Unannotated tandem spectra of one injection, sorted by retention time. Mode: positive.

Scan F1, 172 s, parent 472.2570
peak_list = {
    89.0555: 5,
    188.1005: 4,
    197.0816: 4,
    254.1413: 6,
    297.1523: 7,
    415.1470: 5,
    463.0529: 4,
    469.2429: 11,
    469.7470: 6,
    472.2582: 100
}

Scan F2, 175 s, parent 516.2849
peak_list = {
    89.0552: 5,
    133.0986: 5,
    188.1048: 5,
    191.1415: 11,
    210.1178: 6,
    211.1674: 13,
    513.2723: 5,
    513.7806: 8,
    514.2715: 5,
    516.2808: 100
}

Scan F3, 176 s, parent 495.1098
peak_list = {
    197.0107: 22,
    249.0450: 13,
    267.0534: 48,
    285.0646: 53,
    303.0312: 100,
    305.0265: 24,
    311.0825: 13,
    459.1311: 74,
    460.1334: 17,
    495.1084: 19
}

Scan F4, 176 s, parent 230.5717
peak_list = {
    105.0298: 100,
    149.0588: 17,
    150.0621: 15,
    160.9879: 13,
    178.9998: 31,
    181.0374: 17,
    197.0109: 40,
    207.0543: 16,
    215.0217: 32,
    225.0650: 18
}

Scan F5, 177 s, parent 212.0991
peak_list = {
    105.0297: 28,
    106.0316: 2,
    149.0574: 100,
    150.0609: 10
}

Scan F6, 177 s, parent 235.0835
peak_list = {
    105.0355: 5,
    219.0406: 6,
    219.1305: 4,
    233.0783: 100,
    235.0826: 81
}

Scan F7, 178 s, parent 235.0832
peak_list = {
    121.0612: 10,
    147.0764: 8,
    165.0274: 8,
    193.9586: 9,
    194.9423: 9,
    204.0351: 8,
    209.0387: 9,
    230.9486: 9,
    233.0775: 100,
    235.0811: 79
}

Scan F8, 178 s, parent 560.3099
peak_list = {
    89.0502: 10,
    111.0700: 8,
    133.0817: 21,
    221.1328: 14,
    349.1680: 13,
    351.1774: 11,
    352.2073: 10,
    557.3082: 12,
    557.8077: 9,
    560.3090: 100
}

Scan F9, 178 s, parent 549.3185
peak_list = {
    133.0856: 3,
    233.0806: 11,
    276.1551: 4,
    305.1130: 3,
    323.1671: 4,
    337.1057: 100,
    338.1059: 12,
    338.1386: 4,
    339.1959: 3,
    547.2799: 4
}

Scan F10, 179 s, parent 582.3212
peak_list = {
    133.0833: 16,
    210.1138: 9,
    400.0735: 6,
    455.0776: 5,
    539.3058: 4,
    540.5582: 5,
    562.9901: 5,
    579.8119: 6,
    580.3250: 7,
    582.3253: 100
}

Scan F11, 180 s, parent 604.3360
peak_list = {
    177.1049: 7,
    210.1164: 8,
    309.1970: 7,
    351.2130: 6,
    353.0296: 7,
    594.3379: 10,
    601.3085: 6,
    601.8658: 12,
    602.3270: 13,
    604.3373: 100
}

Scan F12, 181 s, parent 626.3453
peak_list = {
    541.0032: 3,
    559.0104: 2,
    622.0312: 7,
    623.0325: 100,
    623.3395: 3,
    623.8344: 2,
    623.8856: 2,
    624.0359: 22,
    624.3704: 2,
    626.3457: 15
}

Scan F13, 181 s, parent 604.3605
peak_list = {
    89.0547: 88,
    133.0835: 65,
    151.0764: 52,
    166.0866: 98,
    243.1454: 68,
    266.1679: 54,
    276.1565: 51,
    365.1385: 100,
    397.2316: 55,
    488.1993: 55
}

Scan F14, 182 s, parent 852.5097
peak_list = {
    131.0771: 4,
    219.1444: 5,
    233.0792: 14,
    545.6881: 5,
    709.6930: 4,
    774.1384: 5,
    800.6815: 5,
    809.4341: 7,
    835.8540: 5,
    852.5135: 100
}

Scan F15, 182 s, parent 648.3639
peak_list = {
    177.1183: 9,
    277.1079: 13,
    335.1878: 9,
    337.1038: 98,
    338.1075: 18,
    591.1568: 11,
    645.0088: 14,
    645.8547: 15,
    646.3842: 19,
    648.3616: 100
}

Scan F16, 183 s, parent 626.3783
peak_list = {
    333.9459: 3,
    394.9719: 3,
    455.9829: 2,
    477.9905: 3,
    539.9893: 3,
    541.0198: 5,
    542.0100: 2,
    622.0206: 11,
    623.0319: 100,
    624.0330: 39
}

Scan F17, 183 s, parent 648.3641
peak_list = {
    133.0818: 10,
    155.0930: 14,
    217.1207: 15,
    334.1173: 10,
    337.1082: 100,
    569.1174: 9,
    575.8447: 10,
    645.8820: 16,
    646.3184: 10,
    648.3547: 65
}

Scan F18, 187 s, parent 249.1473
peak_list = {
    129.0348: 68,
    169.0116: 58,
    189.0186: 74,
    207.0993: 74,
    219.0593: 84,
    232.2472: 100
}

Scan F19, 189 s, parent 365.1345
peak_list = {
    163.0291: 5,
    177.0865: 5,
    178.9996: 5,
    198.1160: 5,
    307.1513: 6,
    311.1776: 7,
    342.1761: 5,
    345.0334: 6,
    345.1732: 8,
    365.1354: 100
}

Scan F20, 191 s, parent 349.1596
peak_list = {
    80.9408: 68,
    153.0882: 68,
    189.9675: 64,
    193.1301: 66,
    219.0862: 47,
    225.1317: 60,
    242.9430: 47,
    276.9932: 57,
    284.9302: 49,
    317.0968: 100
}

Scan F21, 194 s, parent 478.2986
peak_list = {
    191.7887: 6,
    215.0202: 6,
    293.1421: 6,
    305.0984: 7,
    380.3334: 35,
    381.3415: 7,
    398.3333: 15,
    399.3390: 6,
    442.9691: 6,
    478.3020: 100
}

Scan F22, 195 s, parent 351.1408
peak_list = {
    86.0877: 20,
    105.0366: 21,
    201.9937: 20,
    229.1443: 22,
    293.1315: 19,
    323.7640: 27,
    333.2045: 22,
    349.1653: 29,
    349.2073: 50,
    351.1461: 100
}

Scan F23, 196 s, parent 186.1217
peak_list = {
    127.0909: 35,
    129.9647: 13,
    138.9923: 11,
    144.9899: 9,
    145.1104: 12,
    163.1116: 100,
    164.1042: 8,
    181.0135: 11,
    181.1227: 39,
    183.1257: 11
}

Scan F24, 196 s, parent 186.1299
peak_list = {
    105.0279: 9,
    121.0657: 8,
    127.0902: 21,
    145.1029: 29,
    146.1086: 8,
    163.0009: 7,
    163.1118: 100,
    181.0437: 12,
    181.1269: 34,
    186.1280: 55
}

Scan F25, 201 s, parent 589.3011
peak_list = {
    215.8248: 12,
    291.1483: 13,
    365.1351: 13,
    392.1987: 14,
    406.2118: 13,
    421.2391: 14,
    464.2258: 29,
    465.2263: 37,
    558.0068: 17,
    589.3083: 100
}

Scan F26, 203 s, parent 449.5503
peak_list = {
    195.0990: 8,
    197.0109: 8,
    295.0739: 9,
    313.0787: 13,
    333.1661: 8,
    335.1847: 8,
    407.0505: 12,
    447.2275: 21,
    447.2908: 100,
    449.5491: 40
}

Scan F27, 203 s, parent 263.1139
peak_list = {
    148.9806: 2,
    188.0528: 1,
    203.0515: 1,
    221.0317: 1,
    235.1112: 1,
    250.1519: 2,
    258.9094: 1,
    261.0507: 1,
    261.1109: 100,
    263.1153: 21
}

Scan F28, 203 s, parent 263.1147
peak_list = {
    99.0771: 2,
    227.0578: 3,
    231.8866: 3,
    236.7630: 2,
    241.1271: 3,
    244.9376: 3,
    256.1430: 2,
    261.1094: 100,
    261.1773: 2,
    263.1151: 28
}

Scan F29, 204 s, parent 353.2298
peak_list = {
    101.0576: 3,
    212.9850: 3,
    228.9852: 3,
    232.9479: 3,
    235.0870: 3,
    331.0634: 3,
    336.6732: 3,
    351.1865: 7,
    351.2161: 14,
    353.2300: 100
}

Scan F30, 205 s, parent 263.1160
peak_list = {
    98.1129: 1,
    248.1685: 1,
    261.1091: 100,
    263.1164: 25
}

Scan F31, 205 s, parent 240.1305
peak_list = {
    105.0287: 21,
    106.0333: 2,
    117.0879: 12,
    163.0732: 100,
    164.0773: 8
}

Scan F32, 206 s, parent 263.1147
peak_list = {
    123.0712: 1,
    158.1038: 1,
    191.0990: 2,
    192.0931: 1,
    224.1260: 1,
    242.0960: 1,
    261.1094: 100,
    263.1145: 21
}

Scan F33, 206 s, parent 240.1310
peak_list = {
    99.0784: 1,
    105.0298: 23,
    117.0861: 17,
    123.0417: 3,
    163.0733: 100,
    164.0760: 10,
    165.0782: 1
}

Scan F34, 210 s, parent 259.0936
peak_list = {
    186.0674: 9,
    235.0944: 10,
    259.0971: 100
}

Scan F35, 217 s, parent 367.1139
peak_list = {
    150.9664: 5,
    180.9851: 7,
    311.0235: 8,
    343.9624: 6,
    345.6788: 6,
    348.2144: 6,
    351.1696: 6,
    363.4428: 5,
    365.1377: 100,
    367.1174: 16
}

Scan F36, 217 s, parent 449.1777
peak_list = {
    105.0400: 3,
    133.0643: 4,
    153.0870: 3,
    205.0934: 5,
    213.0439: 3,
    333.0948: 14,
    363.9557: 3,
    370.4513: 4,
    447.2792: 5,
    449.1778: 100
}

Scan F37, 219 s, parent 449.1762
peak_list = {
    149.0146: 16,
    149.0566: 28,
    229.0632: 9,
    313.0998: 7,
    330.3828: 7,
    333.0976: 17,
    347.3488: 6,
    407.0601: 11,
    447.2666: 7,
    449.1793: 100
}

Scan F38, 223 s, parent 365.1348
peak_list = {
    84.0041: 7,
    157.0231: 6,
    172.1303: 7,
    180.0569: 10,
    182.9949: 8,
    243.1129: 7,
    279.0688: 8,
    307.1907: 7,
    349.7375: 8,
    365.1360: 100
}

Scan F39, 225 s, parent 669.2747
peak_list = {
    109.0977: 9,
    237.0662: 9,
    247.1600: 9,
    337.1019: 39,
    353.1012: 63,
    354.1030: 33,
    609.2560: 36,
    610.2565: 10,
    667.2916: 9,
    669.2729: 100
}

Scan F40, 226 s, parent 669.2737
peak_list = {
    337.1170: 10,
    354.1012: 11,
    355.2648: 7,
    467.3235: 8,
    519.5024: 8,
    549.2332: 25,
    570.1464: 7,
    597.2440: 8,
    609.2541: 35,
    669.2768: 100
}

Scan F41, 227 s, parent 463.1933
peak_list = {
    227.0890: 3,
    347.1100: 6,
    374.4142: 4,
    379.4426: 4,
    391.0394: 4,
    413.0432: 4,
    436.0765: 4,
    461.2494: 5,
    461.2798: 4,
    463.1928: 100
}

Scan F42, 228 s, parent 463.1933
peak_list = {
    175.0936: 7,
    267.1487: 5,
    289.0500: 5,
    341.1576: 6,
    355.1036: 5,
    355.1829: 5,
    406.3124: 6,
    460.3133: 7,
    461.2487: 11,
    463.1930: 100
}

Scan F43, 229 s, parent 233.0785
peak_list = {
    128.9855: 6,
    140.9979: 6,
    144.9800: 7,
    155.0929: 6,
    191.9616: 7,
    209.0643: 11,
    219.0446: 6,
    226.9661: 6,
    231.1149: 11,
    233.0771: 100
}

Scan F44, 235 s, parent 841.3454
peak_list = {
    195.1160: 5,
    339.1931: 10,
    461.7906: 6,
    623.6041: 6,
    678.5771: 6,
    692.2187: 6,
    781.3209: 33,
    829.3138: 5,
    839.4366: 6,
    841.3433: 100
}

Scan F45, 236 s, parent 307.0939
peak_list = {
    201.0770: 4,
    221.1180: 5,
    232.0112: 4,
    245.0627: 6,
    263.2053: 4,
    265.0284: 5,
    281.1042: 4,
    295.0434: 4,
    305.1689: 7,
    307.0951: 100
}

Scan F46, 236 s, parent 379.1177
peak_list = {
    115.9574: 6,
    135.0162: 5,
    194.0199: 7,
    222.1197: 5,
    255.2128: 6,
    258.1995: 6,
    286.9875: 6,
    305.1774: 7,
    307.1664: 6,
    379.1143: 100
}

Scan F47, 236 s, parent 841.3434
peak_list = {
    179.0955: 6,
    206.1203: 6,
    339.2021: 6,
    430.1323: 6,
    721.3141: 16,
    781.3220: 17,
    781.4366: 6,
    782.3266: 9,
    837.4213: 6,
    841.3482: 100
}

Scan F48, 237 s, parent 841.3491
peak_list = {
    309.0408: 6,
    383.0991: 6,
    408.8082: 6,
    609.1884: 7,
    662.2894: 7,
    721.3148: 7,
    737.6906: 7,
    781.3278: 17,
    782.3265: 10,
    841.3462: 100
}

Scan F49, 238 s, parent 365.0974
peak_list = {
    171.1237: 18,
    178.0643: 23,
    211.1669: 19,
    286.1267: 20,
    303.0804: 17,
    312.1702: 20,
    349.2270: 26,
    354.9862: 20,
    363.1971: 18,
    365.0938: 100
}

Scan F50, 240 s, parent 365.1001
peak_list = {
    149.0572: 8,
    186.1253: 4,
    195.0840: 4,
    211.0902: 4,
    221.1482: 3,
    243.0952: 6,
    249.1445: 7,
    258.0986: 4,
    363.2065: 4,
    365.1023: 100
}

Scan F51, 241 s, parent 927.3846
peak_list = {
    220.9597: 6,
    336.0561: 5,
    348.6840: 4,
    376.4166: 4,
    659.0483: 4,
    867.3516: 8,
    868.3597: 5,
    869.4001: 4,
    874.4672: 4,
    927.3813: 100
}

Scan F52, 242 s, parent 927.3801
peak_list = {
    211.0197: 6,
    357.0991: 5,
    437.1996: 5,
    613.0488: 4,
    618.0949: 5,
    807.3378: 7,
    867.3621: 22,
    868.3581: 11,
    885.0632: 5,
    927.3798: 100
}

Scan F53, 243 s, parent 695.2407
peak_list = {
    337.1040: 39,
    381.1289: 100,
    381.2195: 10,
    382.1308: 27,
    383.1377: 16,
    421.0296: 11,
    498.0465: 15,
    534.6453: 12,
    553.1703: 10,
    693.4898: 17
}

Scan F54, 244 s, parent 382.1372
peak_list = {
    213.0337: 50,
    223.0989: 10,
    259.0973: 10,
    281.9166: 9,
    303.1497: 10,
    317.2129: 9,
    349.0935: 12,
    353.1366: 11,
    358.0135: 11,
    382.1389: 100
}

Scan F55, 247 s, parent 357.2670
peak_list = {
    135.1123: 40,
    161.1305: 47,
    175.1484: 49,
    195.1373: 43,
    215.1772: 100,
    221.1492: 58,
    229.1935: 41,
    247.1722: 37,
    275.1989: 53,
    339.2670: 63
}

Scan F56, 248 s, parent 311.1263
peak_list = {
    137.1295: 9,
    141.0865: 8,
    141.1327: 10,
    142.1267: 8,
    142.9372: 35,
    159.1172: 7,
    193.0939: 10,
    249.2232: 12,
    277.2145: 14,
    311.1252: 100
}

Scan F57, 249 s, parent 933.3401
peak_list = {
    371.0830: 3,
    451.0364: 4,
    469.0482: 6,
    470.0474: 2,
    619.2249: 100,
    620.2280: 32,
    621.2282: 11,
    622.2312: 2,
    637.2359: 8,
    933.3511: 2
}

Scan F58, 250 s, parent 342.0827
peak_list = {
    105.0296: 100,
    149.0575: 90,
    150.0611: 12,
    238.9992: 23,
    265.0131: 13,
    267.0157: 6,
    283.0265: 95,
    284.0303: 14,
    340.1138: 8,
    342.0812: 20
}

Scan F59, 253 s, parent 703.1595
peak_list = {
    267.0627: 6,
    337.1046: 5,
    371.2138: 5,
    389.0486: 18,
    389.1928: 6,
    407.0575: 100,
    408.0585: 18,
    409.0575: 39,
    425.0662: 6,
    703.1622: 7
}

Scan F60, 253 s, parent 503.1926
peak_list = {
    105.0337: 11,
    149.0572: 100,
    150.0636: 16,
    193.0849: 34,
    293.1023: 7,
    293.1248: 5,
    294.0989: 5,
    337.1360: 10,
    338.1246: 7,
    410.7295: 6
}

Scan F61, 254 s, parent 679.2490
peak_list = {
    296.8948: 12,
    337.1065: 79,
    338.1056: 15,
    363.1277: 21,
    365.1373: 100,
    366.1354: 23,
    381.7823: 9,
    428.2868: 9,
    525.2291: 8,
    677.4491: 9
}

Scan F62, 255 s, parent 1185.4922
peak_list = {
    178.0781: 5,
    211.0991: 6,
    399.2841: 5,
    522.2755: 4,
    825.3781: 5,
    944.9371: 5,
    1066.4412: 5,
    1125.4722: 5,
    1127.4608: 7,
    1185.4939: 100
}

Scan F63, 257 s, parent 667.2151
peak_list = {
    232.1332: 4,
    238.1254: 4,
    337.1060: 100,
    338.1082: 23,
    338.2377: 4,
    353.1136: 4,
    354.1007: 11,
    581.3091: 4,
    605.1166: 4,
    665.4455: 6
}

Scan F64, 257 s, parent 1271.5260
peak_list = {
    269.0424: 6,
    366.8687: 6,
    541.3063: 7,
    591.3848: 7,
    637.3506: 6,
    796.8916: 10,
    832.9156: 12,
    951.9726: 7,
    1212.4866: 8,
    1271.5288: 100
}

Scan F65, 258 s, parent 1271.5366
peak_list = {
    365.2505: 7,
    618.1641: 6,
    757.9161: 7,
    907.0899: 7,
    1151.5375: 7,
    1152.5400: 8,
    1211.4723: 6,
    1214.5311: 8,
    1269.7712: 10,
    1271.5277: 100
}

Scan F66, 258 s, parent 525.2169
peak_list = {
    133.0055: 75,
    180.9883: 78,
    303.1269: 78,
    305.0988: 84,
    345.1358: 84,
    352.9568: 100,
    423.5201: 75,
    457.2140: 78,
    463.0193: 78,
    503.0420: 84
}

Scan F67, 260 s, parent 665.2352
peak_list = {
    235.0968: 3,
    337.1049: 56,
    338.1038: 9,
    338.1326: 4,
    339.0951: 3,
    351.1212: 100,
    352.1263: 23,
    353.1355: 3,
    521.3448: 3,
    607.2818: 3
}

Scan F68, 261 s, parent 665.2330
peak_list = {
    251.0713: 3,
    335.1210: 4,
    337.1043: 92,
    337.2200: 5,
    338.1063: 21,
    350.0670: 3,
    351.1198: 100,
    352.1214: 34,
    369.2044: 6,
    592.2272: 3
}

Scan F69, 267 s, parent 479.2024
peak_list = {
    125.1099: 8,
    308.1968: 6,
    339.2995: 16,
    340.2879: 8,
    343.2784: 8,
    387.0889: 6,
    409.1596: 7,
    472.2638: 8,
    477.2856: 16,
    479.2029: 100
}

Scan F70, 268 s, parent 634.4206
peak_list = {
    89.0546: 14,
    154.0826: 18,
    163.0784: 15,
    365.1368: 100,
    366.1433: 24,
    454.3506: 74,
    472.3551: 21,
    616.4185: 17,
    632.3830: 14,
    632.8899: 19
}

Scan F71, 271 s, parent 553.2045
peak_list = {
    149.0588: 25,
    193.0826: 4,
    333.0980: 8,
    365.1353: 3,
    495.2618: 4,
    550.6304: 4,
    551.2780: 4,
    551.3320: 3,
    551.5772: 8,
    553.2067: 100
}

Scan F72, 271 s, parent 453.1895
peak_list = {
    159.1240: 5,
    295.1913: 4,
    311.1889: 5,
    343.1832: 4,
    346.9896: 5,
    393.2309: 4,
    395.1622: 6,
    401.0490: 4,
    418.9619: 4,
    453.1873: 100
}

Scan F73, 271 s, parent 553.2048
peak_list = {
    124.0778: 2,
    188.1035: 2,
    233.0604: 2,
    333.0932: 8,
    388.3075: 5,
    551.2390: 2,
    551.3202: 17,
    551.5630: 7,
    551.6566: 7,
    553.2044: 100
}

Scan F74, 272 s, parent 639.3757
peak_list = {
    144.0768: 8,
    175.0950: 6,
    177.1076: 9,
    232.1316: 6,
    338.1047: 6,
    343.2169: 12,
    636.4492: 14,
    637.7023: 8,
    637.7617: 6,
    639.3732: 100
}

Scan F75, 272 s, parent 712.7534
peak_list = {
    133.0841: 7,
    210.1125: 5,
    365.1367: 70,
    366.1398: 100,
    367.1422: 58,
    368.1399: 6,
    369.2025: 4,
    710.7440: 8,
    711.1021: 10,
    712.7520: 43
}

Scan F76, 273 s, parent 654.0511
peak_list = {
    89.0571: 8,
    133.0830: 7,
    166.0851: 5,
    177.1101: 8,
    221.1374: 5,
    232.1315: 5,
    365.1342: 4,
    652.0524: 7,
    652.3896: 18,
    654.0492: 100
}

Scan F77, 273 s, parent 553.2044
peak_list = {
    85.0947: 4,
    177.1096: 5,
    298.1444: 4,
    333.0950: 6,
    431.1633: 5,
    550.3456: 4,
    551.3179: 37,
    551.5718: 8,
    551.6535: 22,
    553.2050: 100
}

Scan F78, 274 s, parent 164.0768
peak_list = {
    91.0494: 1,
    105.0296: 100,
    106.0331: 16,
    107.0377: 1,
    164.0765: 43
}

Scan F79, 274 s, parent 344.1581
peak_list = {
    105.0295: 11,
    163.0736: 100,
    164.0769: 11,
    165.0794: 1
}

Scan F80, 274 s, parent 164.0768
peak_list = {
    105.0293: 100,
    106.0337: 10,
    135.0511: 1,
    164.0771: 34
}

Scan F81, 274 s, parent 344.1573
peak_list = {
    105.0295: 13,
    163.0734: 100,
    164.0767: 11
}

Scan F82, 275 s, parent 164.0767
peak_list = {
    105.0298: 100,
    106.0335: 9,
    164.0779: 27
}

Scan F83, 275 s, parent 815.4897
peak_list = {
    89.0554: 2,
    133.0832: 4,
    177.1074: 2,
    221.1374: 3,
    291.2314: 2,
    365.1417: 2,
    812.4762: 5,
    813.0074: 8,
    813.5049: 10,
    815.4872: 100
}

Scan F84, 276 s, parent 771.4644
peak_list = {
    133.0835: 6,
    177.1101: 3,
    221.1385: 2,
    291.2305: 3,
    365.1361: 3,
    427.1064: 4,
    768.4496: 4,
    768.9779: 10,
    769.4779: 9,
    771.4595: 100
}

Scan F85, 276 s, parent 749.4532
peak_list = {
    89.0554: 4,
    133.0819: 6,
    177.1112: 4,
    199.1218: 2,
    221.1372: 4,
    291.2335: 4,
    746.4398: 4,
    746.9702: 9,
    747.4664: 7,
    749.4481: 100
}

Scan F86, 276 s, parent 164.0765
peak_list = {
    91.0492: 1,
    105.0295: 100,
    106.0327: 15,
    107.0334: 1,
    164.0787: 28
}

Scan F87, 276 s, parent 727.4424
peak_list = {
    89.0555: 4,
    133.0826: 6,
    177.1106: 5,
    221.1375: 3,
    247.2045: 2,
    291.2320: 3,
    724.4255: 4,
    724.9525: 9,
    725.4591: 8,
    727.4342: 100
}

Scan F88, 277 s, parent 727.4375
peak_list = {
    89.0546: 3,
    133.0833: 4,
    177.1114: 3,
    221.1384: 2,
    265.1656: 1,
    291.2320: 2,
    724.4207: 2,
    724.9540: 12,
    725.4568: 8,
    727.4342: 100
}

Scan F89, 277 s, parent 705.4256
peak_list = {
    133.0836: 1,
    365.1362: 100,
    366.1399: 20,
    367.1437: 2,
    702.9412: 2,
    703.4404: 1,
    705.4217: 22
}

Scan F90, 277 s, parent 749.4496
peak_list = {
    89.0544: 2,
    133.0825: 6,
    166.0864: 2,
    177.1096: 5,
    221.1374: 3,
    291.2307: 3,
    746.4410: 3,
    746.9664: 11,
    747.4706: 9,
    749.4471: 100
}

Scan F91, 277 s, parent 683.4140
peak_list = {
    89.0560: 3,
    133.0835: 5,
    177.1108: 5,
    221.1384: 3,
    365.1363: 6,
    366.1389: 3,
    680.4033: 3,
    680.9294: 7,
    681.4318: 5,
    683.4075: 100
}

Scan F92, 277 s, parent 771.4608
peak_list = {
    133.0823: 5,
    146.0910: 2,
    177.1101: 4,
    188.1003: 2,
    247.2052: 3,
    287.1793: 2,
    291.2308: 2,
    768.9749: 15,
    769.4808: 7,
    771.4597: 100
}

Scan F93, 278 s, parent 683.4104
peak_list = {
    89.0556: 2,
    133.0831: 4,
    177.1108: 2,
    265.1640: 2,
    365.1373: 3,
    366.1397: 3,
    680.3976: 2,
    680.9291: 9,
    681.4317: 7,
    683.4085: 100
}

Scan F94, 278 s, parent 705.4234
peak_list = {
    89.0550: 2,
    133.0837: 3,
    177.1099: 3,
    221.1387: 2,
    291.2304: 2,
    365.1366: 68,
    366.1403: 12,
    702.9443: 10,
    703.4407: 7,
    705.4227: 100
}

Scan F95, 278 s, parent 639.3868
peak_list = {
    89.0552: 2,
    133.0833: 4,
    155.0969: 2,
    177.1104: 2,
    221.1358: 3,
    247.2031: 2,
    636.3700: 2,
    636.9030: 5,
    637.4049: 4,
    639.3829: 100
}

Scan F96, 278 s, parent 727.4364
peak_list = {
    89.0556: 2,
    133.0828: 4,
    155.1000: 2,
    177.1091: 2,
    291.2320: 3,
    694.9297: 2,
    724.4254: 3,
    724.9565: 9,
    725.4562: 7,
    727.4352: 100
}

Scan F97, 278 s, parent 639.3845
peak_list = {
    89.0551: 2,
    133.0832: 3,
    165.0883: 1,
    177.1120: 2,
    247.2042: 1,
    628.8918: 2,
    636.3704: 2,
    636.9040: 8,
    637.4057: 5,
    639.3835: 100
}

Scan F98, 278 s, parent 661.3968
peak_list = {
    89.0552: 2,
    133.0829: 3,
    177.1092: 3,
    221.1372: 2,
    291.2312: 2,
    365.1370: 1,
    658.3882: 2,
    658.9118: 5,
    659.4146: 3,
    661.3958: 100
}

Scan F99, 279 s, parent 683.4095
peak_list = {
    89.0559: 3,
    133.0832: 5,
    166.0886: 2,
    177.1099: 3,
    232.1286: 2,
    365.1380: 3,
    366.1426: 3,
    680.9307: 8,
    681.4280: 9,
    683.4085: 100
}

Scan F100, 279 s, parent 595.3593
peak_list = {
    89.0542: 2,
    133.0838: 4,
    177.1095: 4,
    221.1373: 2,
    247.2041: 1,
    291.2345: 1,
    592.3494: 3,
    592.8707: 3,
    593.3816: 3,
    595.3563: 100
}

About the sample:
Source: Homo sapiens
Instrument: maXis
Study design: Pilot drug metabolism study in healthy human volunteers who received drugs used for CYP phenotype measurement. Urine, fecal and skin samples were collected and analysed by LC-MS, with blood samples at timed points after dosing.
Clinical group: healthy
Material: feces
Study: DrugMetabolism
Tags: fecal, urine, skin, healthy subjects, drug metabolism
